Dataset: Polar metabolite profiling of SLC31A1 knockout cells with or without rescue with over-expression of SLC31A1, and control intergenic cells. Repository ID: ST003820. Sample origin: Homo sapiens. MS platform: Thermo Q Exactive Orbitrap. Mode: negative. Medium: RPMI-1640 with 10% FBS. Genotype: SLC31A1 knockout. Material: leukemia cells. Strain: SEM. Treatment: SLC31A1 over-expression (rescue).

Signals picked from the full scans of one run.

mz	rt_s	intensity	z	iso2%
155.108	121	7.3e5	-	-
115.051	121	6.6e5	-	-
471.070	121	5.6e5	1	-
201.113	121	5.6e5	-	-
117.035	121	5.4e5	-	-
177.092	121	5.1e5	-	-
305.147	121	4.7e5	-	-
171.060	121	4.6e5	-	-
239.140	121	4.3e5	-	-
303.948	121	4.2e5	-	-
227.038	121	4.1e5	-	-
199.134	121	3.3e5	-	-
386.934	121	3.1e5	-	-
325.030	121	3.0e5	-	-
543.230	121	2.9e5	-	-
111.020	121	2.9e5	-	-
316.040	121	2.7e5	-	-
591.944	122	1.9e6	1	15
229.959	122	9.8e5	-	-
575.949	122	8.7e5	1	-
389.179	122	8.1e5	-	-
351.149	122	7.9e5	-	-
417.075	122	6.6e5	-	-
427.171	122	3.3e5	-	-
299.270	122	2.7e5	-	-
272.050	122	2.7e5	-	-
359.169	123	2.1e6	1	-
354.962	123	1.5e6	1	-
747.039	123	1.3e6	1	-
214.009	123	1.1e6	-	-
391.195	123	9.0e5	1	-
232.044	123	7.4e5	-	-
657.135	123	6.3e5	1	-
667.192	123	6.0e5	1	-
421.943	123	6.0e5	-	-
163.113	123	5.2e5	-	-
362.958	123	5.1e5	-	-
240.161	123	5.1e5	-	-
255.114	123	5.1e5	-	-
443.202	123	4.2e5	-	-
242.052	123	3.7e5	-	-
635.211	123	3.7e5	-	-
232.013	123	3.7e5	-	-
649.227	123	3.6e5	-	-
250.055	123	3.5e5	-	-
776.559	123	3.4e5	-	-
112.004	123	3.2e5	-	-
320.071	123	3.1e5	-	-
621.195	123	2.7e5	-	-
700.530	123	2.6e5	-	-
249.046	124	1.1e6	-	-
297.055	124	5.3e5	-	-
472.979	124	2.5e5	-	-
344.027	124	2.1e6	1	-
202.145	124	9.6e5	-	-
173.118	124	7.2e5	-	-
745.559	124	7.1e5	-	-
463.228	124	6.0e5	-	-
449.049	124	5.5e5	1	-
141.092	124	5.5e5	-	-
278.006	124	4.1e5	-	-
356.169	124	3.8e5	-	-
282.135	124	3.8e5	-	-
187.134	124	3.8e5	-	-
272.137	124	3.3e5	-	-
647.076	124	3.1e5	-	-
866.555	124	2.7e5	-	-
169.123	124	2.6e5	-	-
345.153	124	2.6e5	-	-
448.307	125	1.7e6	1	-
307.112	125	8.9e5	-	-
283.192	125	5.8e5	-	-
465.019	125	5.0e5	-	-
489.026	125	3.8e5	1	-
602.128	125	3.3e5	-	-
225.008	126	7.5e5	-	-
214.018	126	7.1e5	-	-
83.025	126	6.4e5	-	-
101.072	126	6.4e5	-	-
322.073	126	6.0e5	-	-
135.945	126	5.4e5	-	-
349.991	126	5.1e5	-	-
318.968	126	4.8e5	-	-
185.118	126	4.6e5	-	-
168.984	126	4.6e5	-	-
592.071	126	3.6e5	-	-
499.204	126	3.5e5	-	-
692.033	126	3.4e5	-	-
95.025	126	2.6e5	-	-
251.059	126	2.5e5	-	-
393.981	127	2.5e6	1	-
413.064	127	1.9e6	1	-
366.063	127	6.7e5	-	-
517.989	127	5.2e5	-	-
289.932	127	4.5e5	-	-
514.286	127	3.1e5	-	-
197.996	128	3.4e6	-	-
136.040	128	3.0e6	-	-
171.103	128	1.8e6	-	-
182.038	128	1.2e6	-	-
431.201	128	1.1e6	-	-
199.993	128	1.1e6	-	-
190.051	128	9.6e5	-	-
228.160	128	9.4e5	-	-
295.898	128	7.8e5	-	-
231.110	128	7.8e5	-	-
260.050	128	7.8e5	-	-
199.084	128	7.1e5	-	-
217.998	128	7.0e5	-	-
263.991	128	6.6e5	-	-
246.034	128	6.5e5	-	-
154.006	128	6.4e5	-	-
547.025	128	6.2e5	-	-
271.979	128	5.9e5	-	-
188.104	128	5.3e5	-	-
271.116	128	5.0e5	-	-
438.992	128	4.7e5	-	-
535.260	128	3.9e5	-	-
304.040	128	3.9e5	-	-
184.035	128	3.8e5	-	-
399.175	128	3.8e5	-	-
547.260	128	3.7e5	-	-
515.234	128	3.4e5	-	-
125.900	128	3.4e5	-	-
383.146	128	3.1e5	-	-
147.085	128	3.0e5	-	-
187.083	128	2.9e5	-	-
603.185	128	2.9e5	-	-
121.029	128	2.8e5	-	-
299.113	128	2.8e5	-	-
619.292	128	2.8e5	-	-
352.007	128	2.7e5	-	-
521.995	128	2.6e5	-	-
513.995	128	2.5e5	-	-
237.124	129	2.2e6	1	-
315.142	129	2.1e6	1	-
347.169	129	1.3e6	1	-
561.970	129	1.0e6	1	17
419.202	129	7.4e5	1	-
617.258	129	6.1e5	1	-
283.116	129	4.3e5	-	-
503.234	129	4.0e5	1	-
355.149	129	3.4e5	-	-
681.044	129	3.3e5	1	-
687.217	129	3.1e5	-	-
285.126	129	2.8e5	-	-
605.258	129	2.5e5	-	-
501.199	129	2.5e6	1	-
489.199	129	2.4e6	1	2
571.159	129	1.9e6	1	-
559.158	129	1.5e6	1	-
526.166	129	1.5e6	1	-
487.126	129	1.4e6	1	-
387.175	129	1.2e6	1	-
536.045	129	1.1e6	1	-
529.998	129	8.7e5	1	-
443.038	129	8.5e5	1	-
241.145	129	7.2e5	-	-
492.019	129	7.1e5	1	-
466.085	129	7.0e5	-	-
611.084	129	6.3e5	1	-
254.698	129	5.3e5	-	-
157.087	129	4.9e5	-	-
321.001	129	4.9e5	-	-
303.143	129	3.9e5	-	-
183.102	129	3.5e5	-	-
232.019	129	2.9e5	-	-
199.983	129	2.9e5	-	-
399.050	129	2.9e5	-	-
471.207	129	2.9e5	-	-
381.092	129	2.8e5	-	-
435.033	129	2.7e5	-	-
318.986	129	2.7e5	-	-
491.234	129	2.6e5	-	-
689.290	129	2.5e5	-	-
375.175	129	2.5e5	-	-
646.987	130	1.2e6	-	-
643.191	130	4.3e5	1	-
337.991	130	4.0e5	-	-
459.208	130	3.2e5	-	-
531.087	130	2.5e5	-	-
106.041	131	2.0e6	-	-
573.232	131	1.2e6	1	4
131.036	131	7.1e5	-	-
145.052	131	6.8e5	-	-
163.063	131	5.1e5	-	-
561.232	131	5.0e5	1	-
157.052	131	4.7e5	-	-
269.039	131	3.9e5	-	-
120.057	131	3.4e5	-	-
645.264	131	3.3e5	1	-
133.052	131	3.2e5	-	-
130.041	131	3.2e5	-	-
202.108	131	2.7e5	-	-
548.011	131	2.5e5	-	-
107.036	132	1.8e6	-	-
132.057	132	9.0e5	-	-
187.007	132	8.8e5	-	-
123.902	132	7.9e5	-	-
121.052	132	5.9e5	-	-
148.052	132	5.8e5	-	-
487.184	132	4.8e5	1	-
175.062	132	4.7e5	-	-
647.990	132	4.5e5	-	-
122.036	132	3.9e5	-	-
159.068	132	3.8e5	-	-
194.906	132	3.3e5	-	-
136.052	132	3.3e5	-	-
134.036	132	3.1e5	-	-
383.057	132	2.9e5	-	-
834.586	132	2.5e5	-	-
153.029	134	3.8e5	-	-
123.010	134	3.5e5	-	-
728.560	134	2.6e5	-	-
577.027	135	6.4e5	-	-
126.996	136	3.1e6	-	-
135.056	136	6.8e5	-	-
525.086	136	2.6e5	1	-
795.558	136	2.5e5	-	-
377.012	137	1.3e6	1	-
199.009	137	5.8e5	-	-
156.012	137	4.8e5	-	-
154.022	137	4.1e5	-	-
96.960	137	2.7e5	-	-
548.996	138	9.7e5	1	-
182.046	139	1.2e6	-	-
207.012	139	1.0e6	-	-
179.000	139	6.0e5	-	-
153.029	139	4.0e5	-	-
105.936	139	4.0e5	-	-
445.173	139	3.8e5	1	-
125.988	140	3.1e6	-	-
198.016	140	3.2e5	-	-
128.993	142	1.8e6	-	-
127.985	142	1.0e6	-	-
123.010	142	6.6e5	-	-
93.035	142	5.5e5	-	-
127.999	142	4.1e5	-	-
151.993	142	3.3e5	-	-
197.012	144	2.2e6	-	-
148.987	144	5.5e5	-	-
141.983	144	3.8e5	-	-
168.012	144	3.2e5	-	-
457.173	144	2.7e5	-	-
201.973	145	1.8e6	-	-
130.059	145	4.0e5	-	-
178.983	147	1.2e6	-	-
148.988	147	6.1e5	-	-
152.035	147	2.7e5	-	-
115.051	148	1.2e6	-	-
123.010	148	7.7e5	-	-
209.990	148	6.1e5	-	-
112.015	148	3.5e5	-	-
303.142	148	3.1e5	-	-
203.002	148	2.8e5	-	-
271.116	150	3.9e5	-	-
527.132	150	3.4e5	1	-
149.000	152	7.7e5	-	-
199.007	152	7.0e5	-	-
179.003	152	3.6e5	-	-
222.991	152	3.4e5	-	-
172.991	153	2.2e6	-	-
162.894	153	1.6e6	-	-
160.897	153	1.5e6	-	-
120.901	153	1.3e6	-	-
164.891	153	7.7e5	-	-
222.973	153	6.8e5	-	-
151.040	153	6.5e5	-	-
386.883	153	3.1e5	-	-
121.998	153	3.0e5	-	-
232.925	153	2.6e5	-	-
219.969	153	2.5e5	-	-
171.012	155	2.1e6	1	-
384.886	155	5.3e5	-	-
179.056	155	5.2e5	-	-
194.005	155	3.9e5	-	-
74.991	155	2.8e5	-	-
183.013	155	2.6e5	-	-
179.000	156	1.2e6	-	-
149.000	156	8.4e5	-	-
443.100	156	5.7e5	-	-
192.998	156	5.4e5	-	-
121.029	156	3.5e5	-	-
171.998	158	8.9e5	-	-
515.132	158	4.3e5	1	-
137.024	158	4.1e5	-	-
84.009	158	3.2e5	-	-
124.052	158	3.0e5	-	-
198.954	158	2.9e5	-	-
752.556	158	2.5e5	-	-
80.012	160	4.0e5	-	-
222.991	160	3.9e5	-	-
195.011	160	2.8e5	-	-
125.036	160	2.7e5	-	-
398.970	161	5.5e5	1	-
76.970	161	1.8e6	-	-
148.987	161	9.1e5	-	-
122.025	161	8.0e5	-	-
224.986	161	7.8e5	-	-
169.098	161	3.5e5	-	-
245.039	161	3.3e5	-	-
121.998	161	3.3e5	-	-
82.041	161	3.0e5	-	-
222.997	161	2.5e5	-	-
122.003	163	2.6e6	-	-
166.014	163	7.0e5	-	-
151.001	163	4.3e5	-	-
143.071	163	3.4e5	-	-
169.984	163	2.9e5	-	-
148.945	163	2.8e5	-	-
179.007	163	2.7e5	-	-
95.025	163	2.7e5	-	-
123.010	164	1.1e6	-	-
174.997	164	7.4e5	-	-
322.907	164	7.3e5	-	-
222.973	164	6.8e5	-	-
232.924	164	5.2e5	-	-
549.970	164	5.2e5	1	-
450.973	164	2.8e5	-	-
78.011	164	2.8e5	-	-
178.984	166	1.5e6	-	-
166.054	166	1.4e6	-	-
192.067	166	1.1e6	-	-
148.988	166	7.6e5	-	-
192.998	166	7.6e5	-	-
83.014	166	4.7e5	-	-
154.947	166	4.5e5	-	-
179.057	166	4.4e5	-	-
447.004	166	4.3e5	1	-
153.023	166	3.7e5	-	-
121.998	166	3.6e5	-	-
171.067	166	3.1e5	-	-
116.014	166	2.8e5	-	-
121.004	166	2.8e5	-	-
139.999	166	2.7e5	-	-
149.043	166	2.5e5	-	-
122.995	168	1.9e6	-	-
134.047	168	5.1e5	-	-
98.025	168	4.7e5	-	-
222.991	168	3.3e5	-	-
165.992	168	3.1e5	-	-
371.060	168	2.7e5	1	-
389.987	168	2.5e5	-	-
221.946	169	3.0e5	-	-
112.999	169	4.3e5	-	-
179.992	171	1.1e6	-	-
469.957	171	7.6e5	-	-
126.012	172	3.2e6	1	36
106.041	172	2.7e6	-	-
172.958	172	2.5e6	-	-
165.997	172	1.6e6	-	-
232.925	172	1.3e6	-	-
107.036	172	1.1e6	-	-
132.057	172	7.8e5	-	-
131.036	172	7.7e5	-	-
223.980	172	7.1e5	-	-
145.052	172	6.6e5	-	-
383.057	172	6.3e5	-	-
171.067	172	5.8e5	-	-
130.041	172	5.1e5	-	-
399.052	172	4.2e5	-	-
130.017	172	3.4e5	-	-
219.969	172	3.3e5	-	-
225.089	172	3.2e5	-	-
422.068	172	3.2e5	-	-
198.954	172	3.1e5	-	-
440.079	172	2.9e5	-	-
450.972	172	2.7e5	-	-
426.063	172	2.5e5	-	-
222.015	172	2.5e5	-	-
549.952	174	6.2e5	1	-
139.007	174	1.2e6	-	-
149.000	174	8.7e5	-	-
179.003	174	6.3e5	-	-
115.040	174	5.5e5	-	-
105.019	174	5.2e5	-	-
343.149	174	4.8e5	1	-
194.046	174	4.6e5	-	-
135.002	174	4.4e5	-	-
162.993	174	3.9e5	-	-
120.057	174	3.8e5	-	-
111.020	174	3.1e5	-	-
306.966	174	3.1e5	-	-
180.996	176	8.3e5	-	-
139.976	176	2.9e5	-	-
179.018	176	2.5e5	-	-
449.970	177	1.3e6	-	-
179.989	177	1.0e6	-	-
148.988	177	9.6e5	-	-
222.971	177	8.2e5	-	-
121.983	177	7.6e5	-	-
148.023	177	6.5e5	-	-
194.006	177	5.0e5	-	-
491.884	177	5.0e5	-	-
446.939	177	4.5e5	-	-
188.986	177	3.5e5	-	-
484.927	177	2.8e5	1	-
885.549	177	2.6e5	-	-
136.994	179	1.5e6	-	-
209.002	179	1.4e6	-	-
